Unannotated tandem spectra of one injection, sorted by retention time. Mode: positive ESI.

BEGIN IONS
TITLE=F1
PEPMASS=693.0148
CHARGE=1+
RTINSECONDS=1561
184.0090 12
354.6851 34
382.8781 33
383.8891 16
398.7701 11
424.9910 19
426.0620 13
439.7361 27
440.3170 14
466.7080 33
467.0970 14
468.7290 11
480.9440 12
481.9550 14
482.6830 36
508.8640 53
509.2570 25
509.9280 37
523.8590 40
524.2200 19
540.0000 15
541.7751 14
551.0521 100
555.8380 14
583.0240 46
597.8060 12
627.1070 11
632.9350 22
END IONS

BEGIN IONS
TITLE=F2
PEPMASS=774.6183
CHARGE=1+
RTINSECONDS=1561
125.0250 2
146.9780 4
184.1310 100
185.0641 30
186.0921 14
385.3711 12
390.2550 3
591.5670 4
END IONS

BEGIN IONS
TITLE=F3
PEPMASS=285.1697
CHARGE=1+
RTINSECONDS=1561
54.9400 23
56.9460 67
71.0660 31
81.0251 14
83.0960 11
84.1170 11
85.1130 22
88.0800 23
89.0350 14
95.1030 20
97.0340 13
98.9761 30
109.1490 20
123.1510 14
141.9890 23
142.9710 18
144.1000 44
145.0650 10
152.9950 32
154.9351 23
160.8980 19
171.0160 100
187.0520 12
237.1080 35
243.1971 10
267.1520 15
269.0440 61
270.9320 11
END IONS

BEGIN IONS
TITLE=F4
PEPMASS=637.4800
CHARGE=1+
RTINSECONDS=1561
67.0520 2
68.9920 9
81.0350 4
95.1020 8
97.0580 8
110.9330 3
123.1551 2
140.9350 2
147.0720 3
161.0871 2
183.9710 8
211.1600 3
299.1000 3
311.2250 3
336.9840 8
355.1761 4
357.3331 3
377.3340 3
384.3320 2
392.9861 7
393.3810 2
469.2281 5
485.8860 2
497.6971 3
525.2640 34
581.3310 100
619.3720 3
END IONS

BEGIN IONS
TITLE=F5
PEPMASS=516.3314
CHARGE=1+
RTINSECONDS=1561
56.9550 13
81.1031 9
85.1151 13
88.1101 6
97.0621 6
112.8440 5
119.0980 48
120.8500 6
125.0540 8
134.9701 7
147.0311 7
160.9680 5
202.0610 6
203.1080 5
215.2080 6
257.2190 5
264.2100 47
294.3350 7
327.2280 33
355.1950 49
369.3740 100
403.2450 4
404.0700 5
404.4271 10
460.4690 17
498.2100 5
499.2820 6
501.2050 8
END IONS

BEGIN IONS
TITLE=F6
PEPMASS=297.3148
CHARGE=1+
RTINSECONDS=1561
54.9401 26
67.0251 5
69.0780 16
71.0310 11
73.0380 28
75.0001 4
81.0191 16
83.0331 19
85.0590 7
91.0530 24
92.9141 8
95.0940 7
97.0380 12
99.0600 5
108.9910 5
111.1250 6
121.0640 6
133.1060 7
135.0640 4
156.9690 4
225.0620 36
226.0171 17
226.9881 100
229.0530 14
278.9920 6
280.9181 7
281.3090 5
283.0140 18
END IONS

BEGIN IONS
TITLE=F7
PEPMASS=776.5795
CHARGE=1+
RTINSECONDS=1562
69.0230 12
71.0210 6
81.0090 9
83.0230 10
86.0910 24
91.0430 6
93.0881 6
95.0591 11
97.0501 15
109.0800 9
121.1421 6
123.1570 5
131.0890 4
146.9790 66
147.9470 4
184.0630 69
185.0511 7
185.9700 4
292.2180 4
387.3011 71
390.3061 18
570.6740 7
571.6130 52
592.5370 14
593.6240 100
635.5831 41
716.5950 8
717.6080 61
END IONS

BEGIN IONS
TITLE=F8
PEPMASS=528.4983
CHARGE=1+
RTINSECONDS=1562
57.0260 7
71.0220 6
85.0441 8
86.1080 16
100.0211 4
102.1050 100
104.1411 35
111.0941 4
123.1430 3
125.1300 3
128.9351 4
133.0780 3
135.0271 3
163.1171 3
180.8220 4
184.0600 36
202.2480 3
283.2201 3
328.1190 4
358.7650 4
380.9371 3
469.2630 13
472.2860 5
475.3730 4
493.2930 3
510.3570 8
511.1571 5
511.5570 3
END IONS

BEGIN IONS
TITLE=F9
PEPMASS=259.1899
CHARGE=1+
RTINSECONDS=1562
56.9831 49
68.9911 25
71.0071 19
83.0691 46
95.0420 34
98.9630 26
101.0291 53
104.9931 44
109.1210 19
111.1000 66
115.0401 21
117.0580 17
119.1071 27
123.0010 100
129.0580 46
142.1570 15
147.0750 48
156.8850 14
161.0191 18
175.0850 22
177.0021 23
185.0390 34
189.1130 20
198.9200 20
203.1620 23
216.9741 33
230.9730 23
241.2430 52
END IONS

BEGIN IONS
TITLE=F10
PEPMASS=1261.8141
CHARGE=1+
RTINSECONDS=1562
94.9880 8
104.9860 11
183.9861 18
262.1320 100
273.7740 8
274.3450 10
388.3021 6
407.2470 8
442.9040 8
462.8291 7
530.6830 7
547.9061 28
575.8171 9
588.9790 19
592.3910 6
596.0261 12
598.4781 26
610.6120 57
628.4090 37
628.8431 28
651.2020 8
670.0150 12
724.7800 15
732.6680 7
748.8181 22
791.7360 9
1009.6360 8
1038.4470 8
END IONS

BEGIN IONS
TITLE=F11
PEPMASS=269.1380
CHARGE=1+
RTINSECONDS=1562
42.9540 6
55.9060 19
57.0251 34
58.0020 3
70.9790 19
81.0610 3
82.0450 3
95.1251 9
98.0290 4
99.1010 100
100.0350 61
103.1010 3
106.9960 3
122.8640 4
150.0551 5
158.0721 23
181.7970 3
186.1590 3
188.9150 3
200.2551 3
209.7611 3
211.1011 3
214.1861 9
217.1531 4
228.1101 11
234.1810 3
252.0550 7
253.2110 4
END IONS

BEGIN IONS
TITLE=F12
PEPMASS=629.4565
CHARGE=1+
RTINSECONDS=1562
67.0680 6
69.0521 3
71.0530 6
79.0590 4
81.1111 9
83.0811 5
85.0820 5
93.0850 6
97.0740 7
107.1210 5
109.0621 7
121.0711 5
123.1440 5
135.0670 3
341.3701 32
342.3541 32
396.4180 4
444.2220 4
462.3530 3
472.3990 8
499.3150 4
500.3290 15
527.3721 6
528.4531 23
556.4690 20
574.4041 4
584.5101 10
612.5020 100
END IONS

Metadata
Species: Homo sapiens
Mass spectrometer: Orbitrap Eclipse
Preparation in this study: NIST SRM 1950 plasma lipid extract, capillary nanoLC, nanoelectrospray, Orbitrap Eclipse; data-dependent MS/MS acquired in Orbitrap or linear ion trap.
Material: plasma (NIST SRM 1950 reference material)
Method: MS/MS in quadrupole linear ion trap
Dataset: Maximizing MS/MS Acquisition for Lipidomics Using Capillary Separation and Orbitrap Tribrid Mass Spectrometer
